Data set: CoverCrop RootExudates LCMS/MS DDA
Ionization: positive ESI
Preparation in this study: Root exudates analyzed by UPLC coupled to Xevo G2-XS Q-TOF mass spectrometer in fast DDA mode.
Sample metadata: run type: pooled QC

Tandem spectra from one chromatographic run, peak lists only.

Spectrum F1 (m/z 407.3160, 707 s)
325.267 / 999, 326.265 / 167, 327.273 / 45, 361.330 / 84, 366.293 / 123, 367.200 / 58

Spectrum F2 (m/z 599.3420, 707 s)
187.050 / 278, 277.211 / 212, 426.253 / 237, 464.434 / 212, 471.276 / 482, 516.360 / 424, 518.418 / 229, 525.344 / 689, 525.361 / 911, 525.840 / 264, 525.855 / 999, 526.858 / 294, 539.430 / 212, 580.660 / 269

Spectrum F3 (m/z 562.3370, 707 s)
108.090 / 754, 113.101 / 836, 117.092 / 999, 140.071 / 632, 193.160 / 530, 274.178 / 509, 279.235 / 550, 316.222 / 632, 346.090 / 672, 366.675 / 713, 374.235 / 530, 442.392 / 550, 480.392 / 571, 544.003 / 632

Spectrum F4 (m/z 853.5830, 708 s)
131.106 / 25, 165.054 / 28, 251.174 / 22, 259.170 / 49, 439.366 / 20, 579.455 / 19, 606.472 / 23, 613.408 / 21, 623.325 / 22, 650.029 / 22, 723.445 / 25, 735.490 / 52, 793.769 / 34, 853.582 / 999

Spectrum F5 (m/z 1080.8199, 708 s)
117.091 / 246, 117.099 / 312, 157.119 / 360, 175.134 / 517, 233.176 / 383, 291.217 / 570, 293.230 / 174, 407.302 / 434, 594.975 / 256, 689.614 / 232, 1048.526 / 267, 1059.252 / 250, 1063.778 / 999, 1064.755 / 389

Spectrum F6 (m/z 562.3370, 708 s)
97.065 / 533, 207.889 / 622, 278.182 / 533, 282.114 / 644, 285.103 / 644, 321.240 / 533, 436.336 / 622, 443.170 / 999, 461.211 / 533, 473.410 / 666, 481.200 / 888, 489.336 / 599, 504.705 / 533, 545.427 / 555

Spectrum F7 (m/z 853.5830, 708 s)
149.099 / 14, 551.766 / 17, 561.619 / 11, 622.005 / 13, 712.260 / 14, 735.441 / 12, 742.517 / 19, 746.198 / 13, 793.482 / 12, 817.391 / 16, 819.153 / 13, 833.310 / 12, 836.924 / 17, 853.588 / 999

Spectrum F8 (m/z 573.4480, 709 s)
116.080 / 53, 175.132 / 63, 179.119 / 90, 193.130 / 142, 193.141 / 78, 218.129 / 63, 236.138 / 999, 361.834 / 63, 414.164 / 140, 431.275 / 46, 513.443 / 145

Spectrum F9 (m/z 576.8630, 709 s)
145.055 / 550, 163.945 / 783, 176.140 / 500, 231.124 / 999, 363.259 / 766, 395.336 / 833, 438.287 / 550, 463.019 / 932, 463.324 / 749, 513.322 / 533, 530.339 / 583, 532.412 / 466, 539.306 / 633, 554.848 / 633

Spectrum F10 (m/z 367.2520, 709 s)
149.108 / 618, 180.115 / 936, 184.044 / 476, 191.183 / 444, 201.134 / 872, 229.884 / 491, 231.223 / 666, 263.133 / 444, 281.226 / 523, 307.143 / 688, 307.154 / 849, 321.156 / 444, 350.201 / 999, 351.207 / 819

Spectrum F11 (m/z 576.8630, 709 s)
133.090 / 546, 139.152 / 421, 242.160 / 531, 309.259 / 640, 321.212 / 999, 335.051 / 531, 385.147 / 640, 407.190 / 437, 449.238 / 843, 451.264 / 515, 484.893 / 421, 493.327 / 546, 504.334 / 421, 560.458 / 577

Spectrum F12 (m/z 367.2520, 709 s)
221.150 / 420, 267.114 / 295, 279.101 / 295, 285.210 / 277, 286.178 / 568, 286.197 / 465, 293.136 / 367, 326.964 / 349, 327.080 / 367, 335.182 / 492, 350.206 / 859, 350.222 / 999, 351.209 / 702, 351.227 / 683

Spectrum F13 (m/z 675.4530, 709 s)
236.143 / 541, 243.156 / 958, 272.072 / 562, 284.270 / 541, 309.680 / 708, 321.302 / 625, 337.330 / 562, 389.136 / 999, 389.868 / 770, 426.306 / 583, 473.417 / 708, 513.215 / 666, 604.169 / 541, 668.261 / 541

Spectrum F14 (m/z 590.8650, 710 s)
232.122 / 213, 277.216 / 220, 281.304 / 262, 291.211 / 234, 300.286 / 262, 309.323 / 501, 309.343 / 268, 348.237 / 206, 391.046 / 206, 437.408 / 588, 501.359 / 255, 524.744 / 333, 550.284 / 227, 554.866 / 999

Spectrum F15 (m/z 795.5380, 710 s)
99.045 / 14, 100.119 / 13, 283.257 / 17, 369.289 / 22, 510.949 / 15, 545.644 / 13, 568.878 / 27, 610.075 / 19, 613.301 / 13, 678.463 / 15, 731.077 / 13, 755.168 / 19, 759.510 / 29, 795.548 / 999

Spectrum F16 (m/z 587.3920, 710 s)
143.110 / 121, 265.112 / 130, 271.707 / 164, 279.278 / 313, 307.310 / 240, 315.202 / 90, 321.103 / 90, 374.931 / 96, 443.387 / 96, 452.156 / 79, 463.440 / 141, 554.374 / 999, 554.877 / 212, 566.872 / 87

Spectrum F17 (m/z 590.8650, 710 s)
69.047 / 552, 245.073 / 347, 281.297 / 999, 282.274 / 623, 309.244 / 439, 309.327 / 690, 310.324 / 558, 310.337 / 399, 526.293 / 358, 531.413 / 480, 542.836 / 317, 543.888 / 685, 555.307 / 399, 555.372 / 439

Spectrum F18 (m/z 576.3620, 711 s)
123.038 / 431, 145.122 / 517, 224.138 / 999, 253.126 / 482, 297.298 / 431, 311.020 / 482, 313.144 / 517, 336.319 / 551, 391.108 / 517, 413.120 / 448, 474.155 / 568, 479.316 / 482, 530.260 / 482, 535.309 / 465

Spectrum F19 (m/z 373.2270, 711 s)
107.091 / 644, 124.128 / 564, 125.045 / 548, 189.074 / 966, 203.081 / 741, 216.108 / 709, 249.138 / 757, 257.146 / 918, 267.011 / 999, 268.003 / 709, 281.073 / 773, 299.192 / 644, 356.181 / 661, 356.265 / 773

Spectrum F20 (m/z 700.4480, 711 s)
131.077 / 24, 212.025 / 36, 217.083 / 27, 301.163 / 27, 329.187 / 30, 487.281 / 25, 534.419 / 30, 541.792 / 36, 586.798 / 40, 617.903 / 25, 629.438 / 37, 657.401 / 40, 678.404 / 32, 700.457 / 999

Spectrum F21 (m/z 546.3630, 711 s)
105.041 / 710, 127.106 / 577, 195.117 / 821, 203.110 / 710, 284.007 / 644, 291.212 / 599, 296.120 / 710, 302.244 / 621, 354.200 / 732, 451.217 / 777, 500.246 / 688, 519.265 / 688, 529.228 / 999, 530.332 / 666

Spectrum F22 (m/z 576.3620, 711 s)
112.113 / 633, 115.081 / 699, 186.073 / 633, 278.801 / 466, 295.133 / 433, 334.211 / 749, 337.138 / 400, 391.048 / 799, 467.312 / 466, 492.445 / 999, 500.385 / 433, 534.340 / 716, 537.277 / 516, 558.033 / 416

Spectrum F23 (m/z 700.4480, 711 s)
133.085 / 514, 203.130 / 357, 251.101 / 400, 287.118 / 442, 291.847 / 414, 305.219 / 414, 327.195 / 357, 353.999 / 357, 365.398 / 442, 456.055 / 414, 483.390 / 514, 513.337 / 585, 643.023 / 442, 671.458 / 999

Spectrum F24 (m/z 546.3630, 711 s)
101.064 / 872, 175.131 / 510, 216.922 / 829, 221.163 / 872, 229.061 / 552, 234.086 / 956, 270.116 / 999, 298.998 / 999, 408.254 / 595, 427.286 / 595, 475.195 / 978, 479.252 / 999, 490.255 / 531, 541.038 / 574

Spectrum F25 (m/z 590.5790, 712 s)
273.189 / 192, 279.068 / 204, 281.298 / 999, 309.324 / 619, 310.314 / 567, 464.054 / 144, 544.406 / 140, 545.326 / 232, 554.868 / 387, 554.885 / 320

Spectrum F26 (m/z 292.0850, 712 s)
91.063 / 157, 165.131 / 110, 197.138 / 51, 210.056 / 56, 235.133 / 56, 258.999 / 61, 260.058 / 85, 262.074 / 89, 263.077 / 84, 263.141 / 82, 264.090 / 136, 276.088 / 96, 277.096 / 999, 278.092 / 131

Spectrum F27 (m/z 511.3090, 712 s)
89.058 / 803, 117.088 / 490, 157.016 / 803, 161.122 / 647, 170.034 / 470, 175.040 / 509, 207.058 / 470, 207.071 / 999, 241.969 / 470, 265.119 / 901, 283.257 / 921, 331.075 / 490, 375.001 / 509, 463.295 / 470

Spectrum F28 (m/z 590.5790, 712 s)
198.093 / 198, 281.282 / 263, 281.300 / 999, 282.306 / 279, 309.319 / 200, 309.334 / 353, 364.236 / 240, 396.192 / 203, 441.322 / 230, 474.702 / 184, 512.105 / 203, 554.374 / 346, 568.024 / 161, 572.463 / 189

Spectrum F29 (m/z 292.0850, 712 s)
145.119 / 158, 194.100 / 217, 210.184 / 135, 221.118 / 137, 235.147 / 167, 262.062 / 182, 263.081 / 407, 264.081 / 240, 264.091 / 256, 264.168 / 129, 277.074 / 263, 277.090 / 999, 278.100 / 170, 278.179 / 141

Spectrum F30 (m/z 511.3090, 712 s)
69.073 / 361, 101.057 / 222, 114.059 / 370, 133.078 / 370, 343.164 / 342, 358.008 / 962, 404.971 / 241, 466.221 / 305, 470.325 / 518, 471.342 / 352, 471.372 / 999, 493.269 / 241, 494.408 / 278, 511.309 / 787

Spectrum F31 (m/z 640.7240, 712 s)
133.088 / 42, 255.225 / 116, 283.262 / 999, 284.271 / 216, 311.296 / 66, 541.371 / 67, 592.545 / 48, 605.272 / 45

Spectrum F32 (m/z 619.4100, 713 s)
227.020 / 228, 370.928 / 588, 389.259 / 430, 396.251 / 527, 450.832 / 228, 475.294 / 255, 483.348 / 281, 497.800 / 246, 527.353 / 246, 559.240 / 220, 578.976 / 290, 598.666 / 237, 603.362 / 588, 619.403 / 999

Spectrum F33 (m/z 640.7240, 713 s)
255.233 / 90, 283.263 / 999, 284.267 / 177, 311.296 / 43

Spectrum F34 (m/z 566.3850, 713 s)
177.123 / 492, 203.176 / 492, 289.111 / 251, 425.145 / 377, 432.863 / 282, 442.820 / 303, 444.806 / 293, 453.268 / 282, 485.319 / 293, 485.492 / 314, 524.343 / 356, 525.327 / 659, 540.009 / 272, 566.390 / 999

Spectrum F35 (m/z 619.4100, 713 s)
215.182 / 108, 247.123 / 125, 314.245 / 117, 365.139 / 108, 398.816 / 220, 449.329 / 121, 466.281 / 151, 538.931 / 143, 545.551 / 354, 561.117 / 164, 583.887 / 238, 592.394 / 467, 605.386 / 125, 619.416 / 999

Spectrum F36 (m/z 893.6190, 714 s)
101.095 / 28, 275.113 / 28, 479.354 / 19, 550.349 / 22, 598.585 / 35, 638.285 / 18, 703.413 / 36, 780.381 / 28, 817.266 / 19, 825.265 / 31, 831.003 / 41, 849.499 / 19, 877.486 / 23, 893.621 / 999

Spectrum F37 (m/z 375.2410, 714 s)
91.063 / 227, 111.124 / 270, 147.118 / 227, 163.061 / 216, 175.068 / 319, 189.076 / 432, 191.091 / 270, 219.034 / 221, 266.993 / 507, 267.007 / 589, 268.005 / 265, 269.001 / 999, 270.013 / 259, 334.183 / 367

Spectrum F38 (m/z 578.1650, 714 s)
97.072 / 403, 149.131 / 480, 175.059 / 461, 279.232 / 999, 299.302 / 538, 303.221 / 403, 347.242 / 461, 368.038 / 942, 415.042 / 826, 458.867 / 461, 531.470 / 538, 533.423 / 500, 543.310 / 519, 551.476 / 461

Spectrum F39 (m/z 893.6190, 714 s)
454.121 / 11, 574.297 / 12, 591.253 / 26, 592.864 / 10, 605.857 / 15, 616.367 / 12, 664.716 / 10, 704.431 / 15, 813.043 / 12, 818.533 / 14, 827.302 / 14, 846.837 / 12, 875.321 / 11, 893.619 / 999

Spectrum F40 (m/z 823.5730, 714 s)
150.071 / 35, 199.105 / 24, 324.191 / 23, 354.236 / 20, 456.301 / 35, 458.306 / 19, 471.312 / 19, 623.917 / 26, 653.825 / 21, 735.985 / 26, 776.466 / 41, 780.377 / 27, 790.701 / 21, 823.568 / 999

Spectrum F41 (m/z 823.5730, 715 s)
284.227 / 29, 354.181 / 27, 373.084 / 23, 405.844 / 76, 557.378 / 78, 596.495 / 27, 703.337 / 25, 742.972 / 30, 762.241 / 29, 781.936 / 25, 795.905 / 25, 818.604 / 47, 821.181 / 23, 823.574 / 999

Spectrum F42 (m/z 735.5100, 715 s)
117.094 / 10, 478.950 / 6, 504.181 / 9, 549.714 / 15, 561.377 / 7, 576.892 / 8, 579.342 / 7, 637.864 / 6, 645.556 / 7, 692.494 / 8, 717.509 / 7, 722.432 / 7, 733.558 / 8, 735.521 / 999

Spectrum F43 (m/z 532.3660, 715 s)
99.074 / 456, 101.061 / 632, 108.086 / 900, 108.090 / 411, 117.093 / 999, 184.107 / 985, 249.084 / 558, 275.045 / 412, 305.155 / 500, 307.197 / 617, 369.366 / 456, 421.336 / 544, 448.219 / 617, 492.238 / 882

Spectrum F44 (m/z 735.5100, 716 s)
144.078 / 649, 247.146 / 438, 279.189 / 649, 383.371 / 578, 390.257 / 438, 397.276 / 649, 433.380 / 473, 554.890 / 456, 564.238 / 490, 576.879 / 631, 685.300 / 754, 693.465 / 578, 712.392 / 526, 715.984 / 999

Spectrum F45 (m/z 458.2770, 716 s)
109.100 / 196, 169.108 / 485, 170.093 / 205, 172.009 / 205, 196.090 / 280, 201.824 / 243, 208.108 / 224, 263.034 / 224, 263.738 / 205, 301.090 / 224, 411.850 / 308, 417.294 / 308, 437.798 / 999, 454.296 / 289

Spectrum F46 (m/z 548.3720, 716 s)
127.057 / 520, 129.014 / 562, 149.132 / 999, 219.204 / 520, 224.851 / 541, 229.016 / 562, 232.162 / 541, 250.139 / 978, 251.066 / 833, 255.140 / 604, 358.271 / 583, 373.113 / 895, 428.169 / 541, 490.358 / 708

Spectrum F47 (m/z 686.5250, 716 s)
86.074 / 274, 117.087 / 335, 133.085 / 999, 177.117 / 364, 177.125 / 263, 180.110 / 262, 221.134 / 457, 255.266 / 323, 299.295 / 312, 338.205 / 238, 345.164 / 932, 636.115 / 225, 669.514 / 475, 670.520 / 396

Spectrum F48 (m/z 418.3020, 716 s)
95.092 / 391, 105.069 / 236, 130.083 / 418, 140.077 / 400, 149.021 / 399, 149.026 / 999, 286.960 / 273, 293.250 / 236, 345.180 / 727, 377.193 / 282, 377.251 / 363, 377.308 / 509, 378.289 / 354, 401.210 / 327

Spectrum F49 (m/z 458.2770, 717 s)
115.081 / 254, 175.152 / 188, 197.127 / 157, 217.063 / 999, 285.199 / 212, 417.207 / 176, 417.219 / 218, 417.285 / 725, 417.344 / 345, 418.228 / 293, 418.341 / 424, 437.273 / 299, 437.286 / 163, 437.780 / 321

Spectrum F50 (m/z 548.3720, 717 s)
86.060 / 553, 99.083 / 553, 217.049 / 617, 226.946 / 532, 227.199 / 595, 250.150 / 659, 251.198 / 957, 293.256 / 702, 294.312 / 723, 339.286 / 702, 349.124 / 617, 357.182 / 638, 508.333 / 999, 519.786 / 914

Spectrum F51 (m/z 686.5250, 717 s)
89.057 / 317, 89.064 / 627, 133.085 / 999, 177.115 / 248, 208.137 / 317, 246.156 / 434, 422.400 / 248, 507.273 / 765, 540.297 / 269, 625.548 / 262, 647.223 / 255, 669.421 / 255, 669.511 / 495, 686.526 / 291

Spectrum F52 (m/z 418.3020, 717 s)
81.069 / 174, 135.123 / 297, 145.028 / 174, 206.150 / 174, 250.141 / 181, 253.194 / 224, 310.907 / 181, 327.060 / 181, 351.279 / 217, 372.031 / 181, 377.244 / 253, 377.289 / 999, 378.257 / 174, 418.296 / 203

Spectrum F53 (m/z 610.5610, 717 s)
255.235 / 298, 267.131 / 56, 267.169 / 56, 283.222 / 64, 283.261 / 999, 283.274 / 279, 311.291 / 157, 311.323 / 66, 452.318 / 54, 460.799 / 64, 482.066 / 93, 493.409 / 114, 496.227 / 56, 582.917 / 66

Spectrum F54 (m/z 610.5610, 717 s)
177.123 / 77, 231.102 / 49, 255.232 / 146, 255.247 / 76, 282.281 / 53, 283.260 / 999, 283.273 / 283, 284.266 / 240, 311.301 / 270, 326.199 / 48, 357.209 / 55, 432.774 / 70, 461.691 / 111, 543.270 / 67

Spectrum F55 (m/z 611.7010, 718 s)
117.091 / 466, 123.071 / 366, 133.085 / 999, 139.919 / 350, 217.098 / 982, 272.094 / 433, 311.299 / 416, 324.952 / 649, 445.329 / 466, 482.869 / 366, 509.387 / 383, 509.978 / 516, 569.651 / 549, 592.701 / 366

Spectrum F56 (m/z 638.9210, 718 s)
129.091 / 749, 182.170 / 839, 207.076 / 856, 215.138 / 606, 284.108 / 660, 295.703 / 589, 316.795 / 999, 340.337 / 731, 459.229 / 642, 487.315 / 642, 552.179 / 856, 606.841 / 892, 609.781 / 589, 611.662 / 589

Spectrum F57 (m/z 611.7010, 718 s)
83.090 / 96, 193.143 / 311, 278.211 / 96, 283.266 / 200, 365.152 / 131, 383.775 / 96, 403.348 / 273, 413.169 / 93, 511.235 / 137, 527.308 / 119, 583.402 / 142, 587.358 / 93, 602.370 / 84, 611.700 / 999

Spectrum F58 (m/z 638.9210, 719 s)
117.089 / 301, 117.100 / 262, 194.120 / 262, 227.034 / 246, 230.247 / 246, 255.172 / 491, 271.280 / 706, 283.141 / 373, 283.273 / 999, 311.109 / 420, 444.074 / 246, 473.336 / 246, 615.880 / 285, 638.926 / 301

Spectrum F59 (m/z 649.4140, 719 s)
382.189 / 666, 452.841 / 666, 532.471 / 571, 576.392 / 999

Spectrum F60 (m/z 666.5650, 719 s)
156.099 / 61, 157.102 / 75, 173.116 / 94, 175.126 / 72, 281.250 / 75, 283.259 / 513, 283.272 / 712, 309.264 / 135, 309.280 / 999, 310.274 / 90, 310.287 / 140, 312.301 / 93, 447.291 / 76, 563.370 / 70

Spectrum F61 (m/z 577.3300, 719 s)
96.051 / 128, 97.099 / 123, 128.070 / 142, 179.074 / 108, 210.141 / 211, 242.841 / 128, 244.138 / 113, 346.281 / 133, 461.413 / 118, 478.390 / 118, 480.155 / 138, 487.307 / 236, 550.295 / 113, 577.329 / 999

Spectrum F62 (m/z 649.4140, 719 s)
84.089 / 491, 87.046 / 999, 308.320 / 508, 348.662 / 772, 407.157 / 526, 423.306 / 614, 432.268 / 491, 457.106 / 508, 510.497 / 543, 565.406 / 666, 617.002 / 666, 626.397 / 789

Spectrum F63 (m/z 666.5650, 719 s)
97.064 / 79, 267.172 / 106, 272.086 / 79, 283.248 / 187, 283.266 / 999, 284.268 / 194, 309.279 / 921, 310.287 / 255, 395.273 / 113, 563.378 / 94, 611.390 / 81, 636.914 / 96, 644.899 / 100, 666.557 / 200

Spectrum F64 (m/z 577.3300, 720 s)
59.053 / 701, 73.048 / 701, 278.116 / 363, 349.263 / 350, 351.315 / 493, 381.298 / 350, 419.500 / 467, 431.403 / 454, 457.236 / 792, 468.057 / 999, 508.185 / 701, 548.358 / 402, 557.782 / 870, 567.298 / 662

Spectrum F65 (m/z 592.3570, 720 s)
117.092 / 731, 223.171 / 464, 281.085 / 482, 292.223 / 500, 345.208 / 446, 351.229 / 464, 355.247 / 500, 401.164 / 500, 413.256 / 446, 534.171 / 535, 544.338 / 999, 546.375 / 446, 547.483 / 517, 553.354 / 660

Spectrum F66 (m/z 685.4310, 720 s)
59.048 / 69, 175.133 / 53, 219.172 / 229, 220.106 / 72, 236.140 / 53, 256.060 / 60, 307.205 / 49, 415.222 / 74, 487.332 / 76, 497.352 / 51, 600.112 / 139, 637.727 / 206, 645.342 / 58, 685.422 / 999

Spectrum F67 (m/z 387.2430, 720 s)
95.087 / 290, 168.067 / 239, 176.107 / 282, 178.132 / 256, 216.994 / 256, 225.162 / 256, 243.059 / 299, 245.043 / 256, 256.219 / 359, 257.138 / 410, 259.162 / 265, 299.137 / 521, 305.209 / 563, 306.120 / 999

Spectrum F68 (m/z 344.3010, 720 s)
95.083 / 46, 107.083 / 73, 121.102 / 59, 175.066 / 70, 215.098 / 101, 217.144 / 44, 229.102 / 57, 243.177 / 73, 258.223 / 49, 259.228 / 43, 260.147 / 49, 280.104 / 59, 309.114 / 44, 344.297 / 999

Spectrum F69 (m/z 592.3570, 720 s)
67.057 / 333, 139.080 / 506, 161.117 / 346, 192.121 / 999, 221.178 / 359, 291.162 / 413, 383.178 / 399, 408.268 / 373, 528.273 / 546, 529.492 / 599, 530.375 / 346, 561.325 / 599, 562.370 / 466, 590.795 / 346

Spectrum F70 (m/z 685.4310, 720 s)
89.063 / 412, 253.131 / 450, 301.093 / 437, 319.657 / 412, 357.229 / 350, 459.032 / 749, 536.878 / 762, 554.090 / 350, 591.376 / 500, 594.423 / 687, 604.301 / 362, 605.004 / 412, 618.716 / 350, 666.418 / 999

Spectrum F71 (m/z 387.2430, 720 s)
67.056 / 522, 116.060 / 608, 137.038 / 717, 190.078 / 869, 213.157 / 543, 215.149 / 956, 225.165 / 934, 243.123 / 565, 246.199 / 999, 259.155 / 543, 273.143 / 586, 332.225 / 522, 342.304 / 652, 360.209 / 956

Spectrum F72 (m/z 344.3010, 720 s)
151.056 / 134, 155.050 / 103, 173.101 / 190, 175.058 / 358, 188.154 / 112, 200.146 / 116, 219.207 / 90, 229.108 / 90, 232.134 / 103, 253.120 / 103, 263.096 / 375, 285.147 / 90, 303.247 / 108, 344.303 / 999

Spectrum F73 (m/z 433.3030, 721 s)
168.000 / 599, 189.025 / 649, 229.129 / 549, 269.215 / 624, 290.199 / 949, 321.063 / 549, 331.287 / 799, 367.186 / 624, 376.708 / 599, 390.047 / 574, 392.203 / 749, 393.227 / 999, 394.231 / 949, 415.368 / 599

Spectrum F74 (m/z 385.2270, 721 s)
91.062 / 237, 128.046 / 194, 149.047 / 999, 155.093 / 431, 175.060 / 237, 213.075 / 237, 227.189 / 237, 231.116 / 302, 243.126 / 309, 276.223 / 201, 288.271 / 223, 325.212 / 194, 344.295 / 223, 368.254 / 431

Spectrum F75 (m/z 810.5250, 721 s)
101.096 / 27, 133.085 / 25, 212.045 / 61, 311.333 / 22, 319.974 / 26, 421.393 / 28, 435.271 / 51, 472.164 / 29, 582.886 / 27, 646.356 / 124, 696.890 / 41, 718.187 / 29, 726.367 / 24, 810.526 / 999

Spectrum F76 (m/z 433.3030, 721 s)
161.044 / 234, 168.101 / 234, 177.155 / 253, 229.065 / 253, 236.064 / 273, 269.215 / 568, 326.305 / 467, 331.287 / 312, 356.962 / 243, 373.295 / 243, 377.236 / 409, 392.269 / 409, 392.308 / 282, 393.226 / 999

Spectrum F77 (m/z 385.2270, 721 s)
197.136 / 581, 201.069 / 634, 215.083 / 702, 215.093 / 486, 215.134 / 553, 218.029 / 581, 229.114 / 810, 243.124 / 432, 244.134 / 688, 269.139 / 540, 273.172 / 513, 335.273 / 999, 367.250 / 513, 369.242 / 500

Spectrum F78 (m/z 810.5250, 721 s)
233.185 / 43, 288.803 / 41, 314.212 / 45, 335.267 / 43, 521.257 / 45, 574.841 / 55, 579.269 / 66, 606.805 / 72, 612.836 / 64, 633.273 / 98, 634.426 / 55, 724.252 / 41, 787.467 / 83, 810.521 / 999

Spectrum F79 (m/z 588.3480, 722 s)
81.036 / 999, 117.092 / 500, 191.146 / 660, 223.025 / 482, 301.107 / 535, 318.216 / 500, 342.187 / 446, 389.200 / 535, 431.360 / 660, 471.356 / 446, 499.991 / 642, 511.755 / 410, 526.457 / 660, 547.389 / 482

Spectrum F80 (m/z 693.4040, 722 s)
117.959 / 152, 203.180 / 201, 309.280 / 864, 309.298 / 550, 310.278 / 320, 310.289 / 258, 327.120 / 182, 346.900 / 158, 357.254 / 468, 397.352 / 924, 402.232 / 158, 587.339 / 243, 588.984 / 158, 693.406 / 999

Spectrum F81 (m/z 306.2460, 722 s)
107.085 / 428, 129.077 / 559, 143.090 / 274, 194.111 / 464, 221.118 / 285, 222.097 / 238, 222.127 / 274, 249.045 / 274, 261.078 / 309, 263.165 / 357, 267.108 / 999, 278.171 / 369, 293.093 / 404, 306.248 / 285

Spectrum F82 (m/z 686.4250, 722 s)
90.069 / 411, 164.117 / 202, 310.208 / 170, 350.908 / 208, 402.261 / 373, 486.091 / 170, 497.908 / 170, 523.012 / 411, 572.825 / 170, 619.419 / 354, 629.192 / 208, 639.485 / 183, 641.525 / 246, 686.416 / 999

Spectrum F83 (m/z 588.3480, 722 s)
89.065 / 999, 128.953 / 652, 173.143 / 869, 318.926 / 586, 365.139 / 652, 377.144 / 695, 393.230 / 739, 411.802 / 695, 448.205 / 934, 501.448 / 630, 514.111 / 760, 567.368 / 565, 575.378 / 543, 575.655 / 586

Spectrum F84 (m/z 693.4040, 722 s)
245.085 / 213, 259.119 / 203, 309.281 / 569, 310.282 / 317, 310.297 / 649, 387.233 / 153, 397.344 / 183, 404.247 / 142, 420.468 / 168, 451.181 / 193, 505.904 / 320, 644.396 / 203, 649.579 / 208, 693.410 / 999

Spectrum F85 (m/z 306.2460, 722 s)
95.086 / 417, 140.076 / 441, 150.025 / 524, 161.061 / 369, 171.082 / 429, 173.025 / 333, 187.065 / 333, 195.095 / 381, 221.118 / 322, 236.143 / 464, 236.155 / 999, 263.083 / 607, 277.099 / 322, 279.205 / 417

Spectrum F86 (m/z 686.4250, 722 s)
129.089 / 609, 157.120 / 829, 188.110 / 999, 225.140 / 559, 334.066 / 677, 520.340 / 660, 541.350 / 626, 565.275 / 812, 644.472 / 575, 648.516 / 559, 650.458 / 829, 668.965 / 559, 673.036 / 592, 677.136 / 711

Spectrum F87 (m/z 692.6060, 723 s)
158.109 / 112, 309.278 / 999, 310.289 / 415, 415.086 / 101, 462.375 / 93, 469.885 / 93, 479.281 / 135, 595.451 / 165, 624.812 / 232, 635.889 / 123, 652.327 / 127, 674.443 / 112, 676.476 / 131, 692.600 / 630

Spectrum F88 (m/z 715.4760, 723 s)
87.051 / 403, 117.097 / 419, 164.924 / 612, 195.006 / 387, 240.115 / 741, 283.206 / 483, 324.746 / 886, 378.932 / 467, 413.154 / 516, 569.316 / 403, 603.377 / 489, 613.493 / 451, 614.872 / 999, 644.400 / 564

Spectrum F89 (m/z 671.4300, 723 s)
127.069 / 102, 177.119 / 160, 205.143 / 77, 242.824 / 152, 251.160 / 83, 335.209 / 80, 446.181 / 83, 459.290 / 99, 550.418 / 86, 553.275 / 86, 612.514 / 99, 626.406 / 157, 635.940 / 86, 671.422 / 999

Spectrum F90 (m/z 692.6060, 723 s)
125.134 / 56, 140.085 / 56, 151.084 / 69, 309.272 / 251, 309.287 / 999, 386.316 / 56, 391.328 / 58, 428.180 / 78, 446.289 / 69, 573.700 / 65, 611.161 / 98, 666.249 / 121, 670.411 / 67, 671.924 / 60

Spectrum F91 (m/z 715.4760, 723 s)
205.050 / 22, 242.277 / 32, 246.974 / 23, 259.126 / 29, 354.307 / 26, 411.264 / 21, 534.054 / 29, 554.113 / 24, 564.296 / 22, 603.366 / 25, 638.308 / 27, 698.492 / 28, 701.465 / 108, 715.485 / 999
